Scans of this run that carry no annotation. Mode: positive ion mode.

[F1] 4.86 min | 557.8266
110.069 [5319], 120.077 [8440], 129.102 [6521], 133.088 [7882], 136.074 [4439], 143.083 [5438], 144.076 [8718], 166.088 [10000], 177.111 [6039], 185.089 [4920], 188.098 [7636], 201.122 [5000], 213.088 [6079], 213.126 [4041], 226.156 [5800], 262.116 [4160], 265.169 [4479], 535.294 [5080]

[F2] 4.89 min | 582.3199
110.071 [141], 129.100 [138], 133.084 [132], 144.076 [233], 166.089 [106], 177.112 [148], 201.125 [121], 226.159 [111], 233.067 [111], 251.150 [96], 271.135 [98], 523.265 [94], 554.252 [112], 558.005 [123], 579.303 [287], 579.811 [383], 580.316 [294], 582.320 [10000]

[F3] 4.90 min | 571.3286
129.101 [2822], 131.065 [1476], 133.086 [8003], 144.077 [6338], 155.099 [1664], 166.092 [5400], 177.112 [10000], 178.115 [1824], 188.100 [2590], 217.097 [1577], 221.140 [4211], 265.167 [1562], 268.167 [1577], 283.161 [1750], 330.130 [2257], 352.197 [1476], 538.278 [1592], 569.284 [1549]

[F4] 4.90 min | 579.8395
120.078 [3388], 129.099 [3195], 133.084 [9328], 144.076 [9136], 155.085 [4377], 166.089 [8055], 177.112 [10000], 187.106 [3131], 188.100 [5814], 201.119 [3738], 210.109 [3131], 218.095 [3355], 221.140 [3833], 226.152 [4377], 261.131 [3609], 375.209 [3929], 469.247 [3195], 557.297 [3036]

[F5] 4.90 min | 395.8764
129.040 [1747], 161.064 [3242], 163.027 [2759], 189.045 [5977], 196.088 [2598], 207.053 [1885], 209.051 [1931], 233.068 [5034], 240.115 [2115], 251.079 [3955], 277.094 [3655], 279.897 [1678], 295.197 [2345], 319.195 [2115], 321.120 [1816], 393.873 [10000], 394.209 [4758], 395.874 [2368]

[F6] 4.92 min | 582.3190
129.105 [334], 133.085 [295], 136.072 [145], 144.076 [126], 166.087 [263], 167.066 [148], 177.110 [168], 226.155 [151], 237.127 [133], 331.170 [129], 377.158 [147], 382.245 [134], 558.013 [149], 569.265 [192], 579.307 [353], 579.816 [235], 580.312 [208], 582.319 [10000]

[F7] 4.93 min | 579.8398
102.067 [2495], 120.082 [2624], 129.103 [4265], 133.085 [10000], 146.095 [2750], 155.097 [2964], 177.109 [5969], 215.106 [1791], 221.137 [1856], 225.120 [1791], 229.109 [2175], 240.115 [1791], 251.104 [1749], 265.162 [2133], 344.146 [2240], 398.221 [1983], 498.274 [1728], 502.240 [1813]

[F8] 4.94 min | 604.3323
102.050 [125], 110.070 [151], 129.101 [166], 133.086 [236], 144.074 [433], 166.087 [83], 173.131 [80], 177.112 [224], 201.123 [144], 222.121 [105], 306.157 [95], 479.246 [82], 493.236 [113], 595.306 [89], 601.327 [345], 601.825 [464], 602.321 [210], 604.332 [10000]

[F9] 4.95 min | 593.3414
115.089 [1215], 129.100 [1530], 133.085 [8066], 134.088 [1327], 144.076 [6133], 155.100 [1462], 166.089 [4004], 177.112 [10000], 188.103 [1991], 201.106 [1249], 215.139 [1193], 221.138 [1654], 222.139 [1440], 259.118 [1339], 419.227 [1428], 523.264 [1327], 560.326 [1181], 590.313 [1383]

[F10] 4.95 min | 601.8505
129.107 [3697], 133.085 [10000], 136.078 [2810], 144.077 [6584], 166.092 [5796], 177.108 [5774], 188.102 [4787], 201.124 [2962], 235.122 [3165], 262.123 [3342], 283.153 [2430], 337.179 [2658], 354.208 [2708], 388.183 [2278], 436.214 [2584], 469.238 [2330], 567.229 [2507], 591.300 [2253]

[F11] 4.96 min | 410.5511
100.990 [4351], 145.020 [2260], 147.042 [2203], 149.020 [2515], 161.064 [3982], 177.105 [3250], 189.043 [8335], 207.054 [3022], 218.098 [2598], 233.068 [10000], 240.116 [3813], 251.079 [4915], 277.094 [6777], 315.659 [2203], 321.113 [3560], 365.155 [2910], 370.274 [2345], 408.880 [4746]

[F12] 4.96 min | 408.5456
133.084 [8342], 145.017 [4665], 152.057 [8760], 163.030 [4198], 174.070 [5595], 177.105 [5285], 189.042 [7617], 204.999 [5544], 207.056 [9280], 208.057 [5909], 219.079 [4975], 233.070 [10000], 240.109 [5180], 251.077 [10000], 321.127 [5699], 321.204 [4870], 323.225 [8032], 391.160 [4405]

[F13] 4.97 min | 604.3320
110.069 [251], 120.080 [150], 129.101 [153], 133.086 [232], 136.077 [168], 144.076 [324], 159.090 [120], 166.090 [275], 169.093 [132], 177.110 [294], 203.098 [128], 226.157 [135], 237.132 [142], 238.129 [135], 601.316 [404], 601.829 [170], 602.340 [227], 604.333 [10000]

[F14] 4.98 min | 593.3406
102.067 [2142], 120.084 [1506], 129.100 [2208], 133.085 [10000], 144.075 [3196], 166.088 [3596], 171.110 [1805], 177.112 [5479], 188.101 [1285], 210.114 [1545], 213.087 [1130], 221.137 [1182], 227.105 [1312], 229.117 [1766], 331.169 [1312], 375.190 [1403], 482.763 [1312], 593.332 [1960]

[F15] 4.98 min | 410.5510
126.066 [4492], 134.088 [4011], 138.028 [5723], 177.111 [5938], 189.043 [9092], 233.063 [10000], 251.072 [5508], 259.081 [4653], 282.938 [4600], 323.217 [6045], 331.952 [5347], 339.226 [9946], 341.233 [9092], 359.248 [3850], 371.272 [4224], 381.181 [4119], 408.459 [5078], 408.883 [6362]

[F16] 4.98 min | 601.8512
102.051 [1396], 102.068 [2571], 110.070 [1678], 124.079 [1842], 129.103 [2585], 133.087 [10000], 144.076 [3047], 155.096 [2407], 166.090 [2512], 177.110 [4338], 188.104 [1620], 200.143 [1500], 205.096 [1664], 213.083 [2155], 226.151 [1887], 394.191 [1589], 551.312 [1471], 589.547 [1411]

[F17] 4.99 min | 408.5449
102.066 [6113], 105.010 [4456], 120.050 [4094], 133.088 [6270], 145.019 [4663], 152.058 [4456], 196.087 [6943], 233.069 [10000], 237.905 [5024], 253.171 [4299], 277.096 [9224], 306.148 [4353], 323.226 [4353], 337.161 [8862], 339.227 [4299], 340.213 [4766], 349.183 [8032], 393.216 [7305]

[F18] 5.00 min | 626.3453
133.087 [233], 144.075 [330], 177.110 [150], 201.121 [223], 415.974 [141], 477.999 [119], 478.987 [117], 540.002 [153], 541.001 [245], 542.009 [160], 559.016 [144], 560.024 [131], 623.031 [2356], 623.341 [314], 623.847 [543], 624.033 [939], 624.343 [171], 626.347 [10000]

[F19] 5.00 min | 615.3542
104.052 [1412], 117.095 [1127], 122.065 [1633], 129.101 [1465], 133.085 [10000], 136.079 [1560], 144.077 [6562], 145.077 [1465], 166.089 [5488], 177.111 [9473], 201.119 [1591], 210.114 [1749], 221.137 [2708], 243.122 [1233], 309.180 [1053], 481.260 [1981], 582.314 [1191], 613.342 [1444]

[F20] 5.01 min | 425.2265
100.992 [1870], 111.042 [2046], 129.101 [1975], 145.017 [2971], 163.029 [1678], 177.111 [1870], 183.077 [2483], 189.043 [3252], 196.089 [1836], 218.096 [1993], 233.069 [5820], 240.108 [2571], 251.086 [2238], 277.095 [6450], 283.129 [1870], 303.110 [3689], 423.221 [10000], 425.224 [2571]

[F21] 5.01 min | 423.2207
110.073 [1713], 145.015 [2874], 152.054 [2583], 161.047 [2018], 166.089 [2003], 174.071 [2554], 189.044 [2247], 196.085 [2217], 218.097 [2676], 233.071 [5889], 240.109 [1636], 277.098 [2798], 314.116 [1406], 331.207 [1406], 337.097 [1499], 381.204 [1483], 403.120 [1422], 423.220 [10000]

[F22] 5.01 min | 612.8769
102.064 [2382], 110.068 [2325], 129.103 [2325], 133.086 [10000], 144.078 [8564], 146.092 [2834], 155.098 [3723], 166.089 [5859], 177.113 [9282], 188.101 [5405], 201.122 [2703], 215.100 [2023], 221.138 [2778], 287.146 [2079], 309.181 [2306], 331.178 [2079], 347.172 [2930], 479.245 [2306]

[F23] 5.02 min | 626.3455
129.103 [274], 133.084 [276], 144.078 [193], 155.097 [240], 177.112 [225], 188.099 [294], 213.087 [231], 215.104 [319], 344.142 [242], 477.992 [276], 478.992 [235], 541.009 [500], 622.024 [230], 623.030 [4221], 623.333 [345], 623.840 [283], 624.030 [1356], 626.346 [10000]

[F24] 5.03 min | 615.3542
120.083 [2859], 129.101 [4646], 131.074 [2610], 133.085 [9653], 144.076 [10000], 166.088 [4375], 177.111 [8081], 178.115 [2399], 183.113 [1996], 185.135 [2457], 188.101 [2878], 210.116 [2053], 213.091 [2246], 221.138 [3936], 265.156 [2150], 309.190 [2035], 523.272 [2284], 590.304 [1996]

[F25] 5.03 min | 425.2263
124.077 [2854], 133.085 [4346], 144.075 [3093], 145.017 [2932], 166.088 [3467], 189.046 [4692], 196.089 [3999], 218.095 [6509], 227.099 [2454], 233.068 [7759], 234.075 [2134], 277.093 [4319], 303.111 [2693], 305.141 [2240], 321.123 [5732], 393.206 [2346], 409.180 [2346], 423.222 [10000]

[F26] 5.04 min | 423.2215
102.067 [2559], 118.089 [1279], 133.087 [2085], 145.015 [1543], 161.060 [1768], 166.085 [1702], 177.110 [1979], 189.044 [1742], 207.052 [1979], 233.069 [1965], 259.085 [1622], 277.096 [2822], 295.195 [1979], 349.173 [1279], 359.245 [1293], 375.195 [1345], 393.204 [2256], 423.220 [10000]

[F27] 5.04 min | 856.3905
136.076 [2637], 144.075 [1621], 159.092 [10000], 229.152 [2285], 237.150 [2031], 260.131 [1953], 284.141 [1699], 301.157 [3652], 302.153 [1602], 318.184 [1797], 441.204 [2090], 456.207 [1914], 560.264 [1680], 640.758 [2676], 790.361 [1602], 790.846 [1758], 791.350 [1875], 829.435 [1582]

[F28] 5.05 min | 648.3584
110.072 [115], 129.102 [118], 133.086 [248], 136.072 [104], 144.077 [309], 159.094 [114], 166.090 [128], 177.114 [235], 188.103 [136], 209.099 [96], 226.149 [114], 234.994 [95], 312.160 [91], 645.020 [101], 645.353 [355], 645.841 [179], 646.362 [178], 648.360 [10000]

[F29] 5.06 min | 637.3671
110.070 [2070], 124.081 [2070], 129.104 [3357], 133.085 [9673], 144.075 [7563], 146.094 [2502], 166.089 [4182], 175.094 [1719], 177.112 [10000], 188.103 [2314], 210.113 [3396], 221.137 [1786], 232.129 [1759], 329.167 [1746], 602.022 [2017], 611.316 [2057], 613.336 [1637], 634.842 [1746]

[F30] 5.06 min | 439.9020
133.085 [1893], 144.076 [1384], 145.016 [1332], 182.068 [1423], 183.081 [1436], 189.043 [4805], 196.086 [1658], 204.069 [1736], 205.016 [1227], 233.068 [2336], 234.073 [1827], 240.113 [1671], 251.077 [1384], 262.134 [1332], 277.098 [1919], 437.894 [7715], 438.232 [9297], 439.902 [10000]

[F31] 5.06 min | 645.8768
120.080 [4096], 129.099 [3434], 133.086 [10000], 144.076 [8856], 166.088 [3969], 177.110 [8348], 178.115 [2722], 213.088 [2265], 221.139 [5292], 232.126 [2876], 244.121 [2315], 332.192 [2468], 369.177 [3385], 375.192 [2468], 437.241 [2545], 595.305 [2978], 643.330 [2696], 644.008 [8394]

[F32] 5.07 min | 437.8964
100.992 [1246], 145.023 [1129], 152.060 [1396], 163.025 [1083], 177.108 [1234], 185.050 [1083], 189.042 [2294], 196.083 [1595], 226.152 [1164], 233.070 [2888], 248.105 [1548], 251.081 [2549], 259.088 [1118], 277.094 [3167], 321.125 [1106], 347.133 [1187], 365.148 [989], 437.899 [10000]

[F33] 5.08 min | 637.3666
110.071 [2773], 129.102 [3279], 130.107 [2207], 133.085 [10000], 144.076 [3137], 146.094 [2408], 166.091 [6660], 177.113 [8867], 183.111 [1923], 187.111 [2612], 188.104 [2186], 210.119 [3301], 218.146 [2166], 221.139 [2166], 507.283 [2328], 525.286 [2571], 602.028 [4473], 611.322 [2590]

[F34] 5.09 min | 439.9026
102.069 [2554], 124.080 [2515], 133.086 [5278], 144.076 [7085], 166.091 [1938], 177.112 [5527], 189.040 [3301], 207.050 [2073], 221.138 [2035], 233.070 [3972], 240.114 [2112], 277.091 [2092], 305.146 [1766], 321.126 [3167], 331.183 [2399], 365.145 [2035], 437.894 [10000], 438.230 [9404]

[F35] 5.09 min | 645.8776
102.064 [3645], 124.082 [3464], 129.100 [1726], 133.085 [10000], 144.077 [2429], 155.097 [1151], 166.091 [1637], 177.111 [8042], 188.102 [1700], 201.126 [1266], 210.129 [1125], 221.135 [2046], 303.176 [1049], 502.215 [1151], 515.276 [1266], 553.305 [1074], 571.245 [1061], 644.008 [4565]

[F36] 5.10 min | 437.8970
102.067 [5600], 124.079 [5466], 133.085 [6088], 144.077 [6444], 145.021 [4844], 162.048 [4756], 177.111 [9331], 183.080 [4756], 189.044 [6356], 190.049 [4756], 196.082 [5334], 233.070 [6488], 234.066 [4488], 321.120 [4444], 350.182 [5556], 402.212 [5156], 409.167 [5156], 437.898 [10000]

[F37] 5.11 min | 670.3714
110.070 [263], 120.080 [146], 129.103 [205], 130.105 [125], 133.086 [284], 144.077 [386], 166.091 [309], 177.112 [264], 210.116 [133], 258.144 [127], 525.286 [130], 602.015 [123], 622.028 [191], 667.367 [190], 667.866 [326], 668.354 [277], 668.868 [150], 670.372 [10000]

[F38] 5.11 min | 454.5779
120.078 [1816], 133.087 [2460], 144.077 [3440], 166.090 [2042], 174.072 [1865], 177.111 [2878], 187.022 [1801], 189.044 [3022], 210.120 [1865], 218.098 [4309], 233.069 [3376], 240.115 [1736], 262.125 [3794], 271.130 [1656], 277.093 [2942], 409.167 [1785], 437.901 [2573], 452.907 [10000]

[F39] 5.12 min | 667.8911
102.065 [2007], 120.082 [2397], 129.108 [1697], 133.085 [9004], 144.076 [6299], 166.089 [2742], 171.078 [1810], 177.110 [3066], 210.114 [1730], 287.145 [1582], 298.178 [1631], 302.136 [1892], 381.224 [1779], 463.256 [1648], 622.026 [10000], 623.024 [2153], 634.331 [1761], 663.333 [1794]

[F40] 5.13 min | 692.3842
110.071 [233], 129.100 [255], 133.085 [523], 136.075 [210], 144.075 [428], 166.087 [176], 177.112 [299], 210.120 [154], 254.148 [146], 331.169 [159], 540.002 [360], 602.013 [137], 622.034 [139], 649.993 [243], 689.381 [470], 689.877 [279], 690.385 [472], 692.386 [10000]

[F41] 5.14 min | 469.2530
133.086 [1921], 136.071 [860], 138.033 [847], 144.073 [1436], 166.088 [1061], 177.113 [1973], 207.049 [1113], 210.116 [886], 218.100 [1494], 233.068 [2593], 249.109 [892], 251.075 [899], 262.126 [1054], 277.095 [2283], 321.127 [1694], 372.201 [892], 467.248 [5664], 469.251 [10000]

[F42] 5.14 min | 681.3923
102.056 [2129], 110.072 [3770], 124.079 [2051], 129.104 [5112], 133.085 [10000], 134.089 [3091], 144.076 [6104], 166.090 [6973], 177.111 [8345], 185.092 [1656], 188.102 [2588], 210.118 [1971], 221.134 [6152], 235.120 [1561], 265.161 [1735], 567.298 [2019], 622.029 [9575], 644.371 [1908]

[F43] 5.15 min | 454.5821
102.066 [3743], 124.081 [3450], 133.085 [10000], 146.092 [2456], 155.099 [2378], 159.103 [2008], 166.090 [2593], 177.111 [6548], 188.098 [2808], 189.044 [2554], 207.055 [2008], 233.068 [1813], 277.099 [2067], 287.153 [1832], 349.177 [2905], 365.150 [1715], 437.230 [2729], 452.905 [6509]

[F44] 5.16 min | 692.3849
102.066 [217], 120.082 [212], 129.105 [307], 133.085 [397], 144.076 [481], 166.089 [190], 177.111 [415], 221.135 [266], 227.096 [235], 519.995 [190], 582.012 [195], 602.023 [612], 639.991 [264], 650.981 [305], 689.383 [448], 689.891 [223], 690.366 [223], 692.384 [10000]

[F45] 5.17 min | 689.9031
102.066 [1819], 124.082 [2520], 129.100 [1692], 133.084 [10000], 136.074 [1464], 144.078 [4390], 152.064 [1501], 155.100 [1628], 159.076 [1464], 166.090 [1591], 177.111 [5127], 188.102 [1654], 190.118 [1603], 210.116 [1832], 221.139 [3372], 540.007 [3257], 602.018 [2468], 649.989 [1908]

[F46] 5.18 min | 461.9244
102.067 [3428], 124.080 [3333], 131.056 [3372], 133.085 [10000], 139.051 [1704], 144.075 [2378], 145.011 [2303], 146.092 [2079], 155.099 [1742], 166.085 [2959], 174.068 [1648], 177.111 [6929], 188.101 [1967], 199.098 [2003], 277.093 [2678], 331.167 [2135], 375.196 [2285], 449.866 [1573]

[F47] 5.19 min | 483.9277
111.040 [876], 133.085 [1960], 144.074 [1440], 145.014 [1440], 166.089 [1271], 177.111 [3843], 188.099 [1220], 206.096 [706], 221.142 [1062], 233.071 [2373], 240.109 [1859], 262.127 [1045], 277.096 [1526], 365.144 [864], 467.253 [1045], 481.922 [5874], 482.254 [5244], 483.929 [10000]

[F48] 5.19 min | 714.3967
110.073 [231], 129.101 [340], 131.074 [261], 133.085 [788], 136.075 [284], 144.077 [530], 159.087 [258], 166.088 [598], 177.113 [444], 178.114 [336], 188.099 [388], 210.117 [219], 216.096 [200], 331.175 [210], 711.394 [319], 711.891 [329], 712.401 [329], 714.397 [10000]

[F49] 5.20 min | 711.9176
120.083 [1782], 129.100 [2205], 133.084 [10000], 136.074 [1023], 144.077 [3354], 145.081 [1403], 155.098 [1182], 166.089 [2710], 177.110 [2289], 188.101 [2247], 201.118 [1086], 221.135 [1962], 226.154 [1213], 365.214 [1371], 397.191 [1234], 479.246 [1086], 593.332 [1118], 707.325 [1192]

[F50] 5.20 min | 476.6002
102.068 [2507], 124.081 [1989], 133.085 [10000], 137.061 [3159], 144.078 [4763], 152.059 [2522], 155.094 [2686], 161.065 [2032], 166.089 [3027], 175.093 [1603], 177.112 [6768], 188.102 [2196], 195.064 [1647], 196.084 [1676], 221.137 [3872], 233.070 [2537], 331.167 [2285], 463.240 [1796]

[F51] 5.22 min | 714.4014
102.066 [709], 110.070 [646], 129.102 [553], 131.073 [446], 133.085 [2216], 144.076 [508], 146.093 [501], 155.102 [653], 166.088 [527], 177.111 [1686], 188.104 [627], 195.109 [379], 201.128 [806], 221.134 [527], 528.282 [438], 701.385 [419], 711.892 [861], 714.397 [10000]

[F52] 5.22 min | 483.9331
102.066 [1986], 124.080 [2441], 133.085 [6582], 144.075 [4756], 146.092 [1625], 155.097 [1625], 166.090 [3040], 167.083 [1389], 177.112 [5859], 221.137 [1895], 233.071 [2037], 305.154 [1195], 349.194 [1515], 393.211 [1810], 481.263 [2996], 481.925 [4082], 482.255 [4976], 483.929 [10000]

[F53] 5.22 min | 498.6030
111.039 [679], 133.086 [2344], 139.027 [701], 144.077 [1076], 145.078 [610], 148.036 [610], 177.112 [1769], 196.084 [814], 199.093 [779], 210.114 [901], 221.137 [849], 233.066 [1289], 277.096 [758], 321.116 [810], 375.199 [640], 496.597 [6118], 496.932 [5747], 498.604 [10000]

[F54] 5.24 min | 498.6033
129.101 [694], 133.086 [3210], 144.074 [2603], 152.054 [651], 166.090 [1538], 177.110 [1490], 183.056 [801], 188.103 [1211], 189.042 [689], 196.083 [1055], 207.050 [793], 210.120 [814], 218.097 [689], 233.068 [1534], 277.094 [900], 496.599 [4490], 496.933 [3494], 498.603 [10000]

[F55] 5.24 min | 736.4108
110.069 [620], 129.101 [563], 131.072 [368], 133.086 [623], 136.075 [522], 144.076 [746], 159.091 [384], 166.088 [563], 175.094 [381], 177.109 [1268], 188.100 [412], 210.118 [453], 221.144 [356], 408.193 [356], 513.245 [365], 733.408 [793], 733.916 [544], 736.411 [10000]

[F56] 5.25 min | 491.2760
102.066 [2362], 120.077 [1399], 124.080 [3210], 131.060 [1476], 133.086 [10000], 134.088 [3120], 144.075 [2915], 155.096 [1656], 161.067 [1708], 166.089 [2490], 174.071 [2323], 177.113 [6304], 188.101 [2695], 189.048 [1669], 196.084 [1501], 233.066 [2349], 437.236 [1771], 440.676 [2144]

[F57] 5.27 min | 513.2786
133.085 [2676], 139.032 [788], 144.075 [1741], 166.090 [942], 177.112 [1064], 189.045 [602], 196.086 [501], 210.117 [546], 232.128 [606], 233.070 [861], 251.079 [497], 277.097 [592], 331.172 [504], 479.242 [508], 496.595 [595], 511.274 [5444], 511.607 [5303], 513.280 [10000]

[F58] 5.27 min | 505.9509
133.087 [9321], 137.066 [1650], 144.075 [8003], 152.058 [2328], 166.088 [4939], 174.070 [2426], 175.057 [2156], 177.111 [10000], 178.113 [1847], 188.104 [1958], 196.085 [3374], 199.091 [2439], 221.137 [3892], 232.128 [1663], 233.067 [2377], 240.108 [1774], 331.170 [1699], 393.213 [2439]

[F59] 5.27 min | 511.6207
131.061 [2492], 133.087 [5756], 138.033 [2370], 139.031 [1998], 144.076 [10000], 152.057 [2290], 166.088 [6100], 174.074 [3237], 177.113 [4740], 178.117 [2170], 188.103 [2878], 196.085 [2104], 199.093 [2091], 221.134 [2424], 233.072 [2918], 251.076 [2011], 277.096 [4076], 496.927 [2290]

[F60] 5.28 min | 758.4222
110.070 [344], 129.101 [461], 133.085 [346], 144.076 [587], 166.090 [729], 177.113 [922], 188.073 [349], 195.092 [338], 226.145 [325], 232.128 [328], 240.132 [500], 263.106 [365], 303.141 [334], 327.202 [359], 622.009 [374], 755.425 [443], 755.932 [398], 758.424 [10000]

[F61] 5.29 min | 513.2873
102.069 [2694], 111.047 [1223], 124.079 [4795], 133.086 [10000], 134.089 [3021], 144.077 [4219], 146.093 [1666], 166.088 [1300], 168.106 [1776], 177.112 [6407], 178.116 [1223], 221.135 [1776], 349.181 [1776], 393.210 [1339], 481.253 [1744], 496.602 [1721], 511.271 [4727], 511.606 [5520]

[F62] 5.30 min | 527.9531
133.086 [2457], 139.031 [561], 144.077 [1119], 166.090 [2047], 177.112 [2032], 188.101 [1132], 207.056 [675], 210.115 [552], 221.136 [882], 226.080 [521], 233.071 [521], 251.079 [456], 277.095 [456], 391.197 [536], 511.278 [608], 525.949 [3198], 526.282 [4458], 527.953 [10000]

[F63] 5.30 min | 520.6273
102.067 [3323], 124.080 [2261], 131.061 [2214], 133.086 [9468], 144.075 [8779], 146.090 [1984], 166.090 [7002], 174.072 [2744], 177.111 [10000], 188.101 [1973], 196.085 [1776], 210.114 [4395], 217.097 [1753], 221.138 [3345], 232.127 [2145], 243.119 [2145], 251.079 [2318], 393.211 [1788]

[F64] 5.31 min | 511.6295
102.067 [4182], 124.079 [3694], 126.039 [1022], 131.070 [2235], 133.085 [10000], 144.075 [2805], 146.092 [1517], 155.096 [1414], 161.044 [1036], 175.097 [1103], 177.112 [8662], 190.118 [1096], 221.133 [1295], 233.072 [1103], 331.174 [1051], 349.186 [1348], 437.229 [1251], 481.255 [1710]

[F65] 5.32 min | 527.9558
120.082 [844], 124.082 [787], 133.086 [2747], 134.090 [659], 139.031 [1326], 144.078 [2446], 146.093 [550], 155.098 [1064], 166.090 [1582], 177.111 [2040], 183.060 [655], 188.102 [936], 221.138 [892], 393.200 [735], 525.283 [1144], 525.948 [4482], 526.285 [4485], 527.952 [10000]

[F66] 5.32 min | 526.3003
102.065 [2106], 124.080 [1708], 133.086 [10000], 144.076 [4900], 146.094 [2002], 152.063 [1527], 166.089 [3960], 174.071 [1873], 175.096 [1432], 177.112 [9121], 188.100 [2676], 221.139 [3027], 222.139 [1578], 240.111 [2123], 251.084 [1855], 277.091 [1735], 393.212 [1544], 437.241 [1415]

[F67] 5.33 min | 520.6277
102.066 [4402], 111.073 [1147], 124.079 [3530], 131.059 [1525], 133.086 [10000], 134.088 [1351], 137.059 [1019], 144.076 [3748], 146.095 [1191], 166.088 [2300], 174.074 [1096], 177.112 [4683], 188.104 [1288], 196.087 [1448], 221.138 [1570], 232.128 [1428], 233.068 [1377], 277.099 [1044]

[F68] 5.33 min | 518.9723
102.066 [4807], 124.079 [5005], 131.061 [1105], 133.086 [10000], 134.089 [1017], 144.077 [2385], 146.070 [944], 146.093 [3101], 155.098 [1873], 159.097 [900], 166.090 [1931], 175.098 [1068], 177.112 [5098], 196.086 [1119], 221.137 [1858], 222.139 [1704], 233.072 [1310], 393.206 [973]

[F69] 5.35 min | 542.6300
123.056 [474], 133.085 [1770], 144.077 [2319], 166.089 [1404], 177.111 [2136], 178.115 [532], 188.101 [979], 189.045 [644], 210.114 [570], 221.141 [930], 254.141 [477], 277.096 [1173], 479.238 [514], 481.260 [508], 526.286 [462], 540.621 [3856], 540.959 [3466], 542.629 [10000]

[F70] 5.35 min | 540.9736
102.066 [1500], 131.059 [1250], 133.085 [10000], 144.076 [5566], 146.094 [1205], 166.090 [2817], 177.111 [8145], 188.103 [1637], 189.041 [2068], 221.136 [2280], 233.070 [1780], 240.111 [2136], 265.164 [1727], 525.277 [1727]

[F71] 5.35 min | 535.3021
102.065 [1643], 124.081 [1907], 133.086 [10000], 137.063 [1334], 144.077 [4438], 152.059 [1124], 155.099 [1656], 166.088 [3728], 174.072 [1342], 177.113 [6201], 188.101 [1243], 210.113 [1170], 221.138 [1420], 233.069 [993], 262.123 [1407], 277.096 [986], 437.225 [1486], 507.278 [934]

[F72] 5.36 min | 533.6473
102.064 [1862], 124.080 [2974], 131.058 [2074], 133.085 [10000], 137.061 [1940], 144.077 [7349], 146.092 [2334], 155.099 [1530], 159.100 [1411], 166.088 [2854], 177.111 [9502], 188.102 [2137], 199.096 [1278], 210.117 [1719], 233.070 [1309], 240.118 [1254], 331.165 [1254], 481.261 [1215]

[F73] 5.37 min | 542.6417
102.067 [3701], 124.081 [3973], 133.086 [10000], 144.076 [7104], 146.092 [3539], 155.100 [1309], 161.043 [1243], 166.088 [1839], 177.112 [9027], 178.112 [1309], 188.103 [2104], 221.139 [2958], 305.152 [1493], 393.209 [1619], 437.232 [1847], 525.286 [1934], 540.622 [5560], 540.960 [5378]

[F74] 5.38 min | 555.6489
133.085 [6582], 144.076 [10000], 146.091 [2647], 152.061 [1774], 166.090 [5938], 177.112 [8047], 188.102 [4705], 189.040 [2125], 210.114 [1714], 221.140 [2904], 232.130 [1653], 233.066 [1842], 277.098 [1833], 419.226 [1723]

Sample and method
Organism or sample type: Homo sapiens
Acquired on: maXis
Study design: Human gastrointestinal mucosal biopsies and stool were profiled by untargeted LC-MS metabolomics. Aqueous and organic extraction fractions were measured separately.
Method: aqueous extract, maXis
Material: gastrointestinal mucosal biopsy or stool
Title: Human dataset
